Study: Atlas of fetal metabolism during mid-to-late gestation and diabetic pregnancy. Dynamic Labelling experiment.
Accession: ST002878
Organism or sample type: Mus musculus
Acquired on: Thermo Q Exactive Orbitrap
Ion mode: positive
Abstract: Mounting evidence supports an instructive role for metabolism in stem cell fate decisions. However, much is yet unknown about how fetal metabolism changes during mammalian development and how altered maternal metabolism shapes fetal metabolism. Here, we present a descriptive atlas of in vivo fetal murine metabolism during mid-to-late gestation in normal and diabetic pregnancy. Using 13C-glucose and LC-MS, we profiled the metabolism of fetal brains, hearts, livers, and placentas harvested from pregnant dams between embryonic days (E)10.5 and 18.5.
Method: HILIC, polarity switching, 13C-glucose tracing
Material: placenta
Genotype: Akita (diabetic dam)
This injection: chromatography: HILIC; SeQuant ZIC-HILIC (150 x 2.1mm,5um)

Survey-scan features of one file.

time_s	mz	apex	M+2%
498	245.0736	3.5e4	-
498	798.9541	3.1e4	-
498	798.8623	3.0e4	-
498	230.1858	2.6e4	-
498	262.1385	2.4e4	-
498	810.4130	2.3e4	-
498	142.0210	2.1e4	-
498	810.5055	2.0e4	-
498	179.0482	2.0e4	-
498	878.7489	2.0e4	-
498	142.0307	1.9e4	-
498	357.0542	1.9e4	-
498	587.0635	1.7e4	-
498	420.1612	1.6e4	-
498	304.1603	1.5e4	-
498	732.3746	1.5e4	-
498	732.7917	1.2e4	-
498	891.3518	1.2e4	-
498	248.0870	1.1e4	-
498	559.1557	1.0e4	-
498	810.8690	9.2e3	-
498	212.1267	8.0e3	-
498	179.0634	6.7e3	-
498	191.0529	6.2e3	-
502	137.0455	4.4e4	-
502	253.0076	4.2e4	-
502	268.1019	3.8e4	-
502	124.9374	2.7e4	-
502	798.7732	2.6e4	-
502	799.1358	2.4e4	-
502	349.0531	2.3e4	-
502	275.1702	1.9e4	-
502	866.1686	1.7e4	-
502	422.2226	1.6e4	-
502	444.9590	1.5e4	-
502	732.2065	1.4e4	-
502	976.3880	1.4e4	-
502	878.6481	1.4e4	-
502	866.3132	8.6e3	-
502	976.2783	8.3e3	-
502	299.9691	5.5e3	-
505	175.0822	6.7e4	-
505	799.0449	3.1e4	-
505	305.9480	2.9e4	-
505	283.9662	2.1e4	-
505	878.5486	1.5e4	-
505	799.4094	1.2e4	-
505	321.9507	1.1e4	-
505	425.9057	5.9e3	-
508	293.0967	6.4e4	-
508	372.1887	4.1e4	-
508	152.0703	3.7e4	-
508	145.0492	3.3e4	-
508	110.0602	2.9e4	-
508	298.1361	2.1e4	-
508	191.0658	2.0e4	-
508	799.2268	1.9e4	-
508	748.2953	1.6e4	-
508	866.8864	1.5e4	-
508	337.1518	1.4e4	-
508	866.4568	1.3e4	-
508	220.0572	1.3e4	-
508	743.2121	1.2e4	-
508	423.8982	1.1e4	-
508	878.9490	9.9e3	-
508	198.0757	8.4e3	-
508	403.9242	7.7e3	-
508	213.1227	7.4e3	-
511	338.0751	7.6e4	-
511	562.1525	5.4e4	-
511	147.1124	3.9e4	-
511	380.8564	1.7e4	-
511	234.1439	1.5e4	-
511	866.5998	1.5e4	-
511	482.1961	1.2e4	-
511	158.9217	9.7e3	-
511	176.9611	9.7e3	-
511	867.0281	9.5e3	-
511	584.1346	9.0e3	-
511	112.0386	8.7e3	-
511	151.0694	7.1e3	-
511	371.1854	6.7e3	-
511	976.1659	6.3e3	-
511	140.0703	4.8e3	-
515	109.0285	6.2e4	-
515	283.0179	5.8e4	-
515	262.9060	4.1e4	-
515	382.8641	1.6e4	-
515	219.1334	1.4e4	-
515	83.0859	1.2e4	-
515	810.6859	1.1e4	-
515	99.0442	1.0e4	-
515	286.0280	9.3e3	-
515	244.8954	8.9e3	-
515	322.8723	8.1e3	-
515	278.8797	8.0e3	-
515	207.0047	7.7e3	-
515	810.7773	7.1e3	-
515	376.1407	6.3e3	-
515	354.0344	6.3e3	-
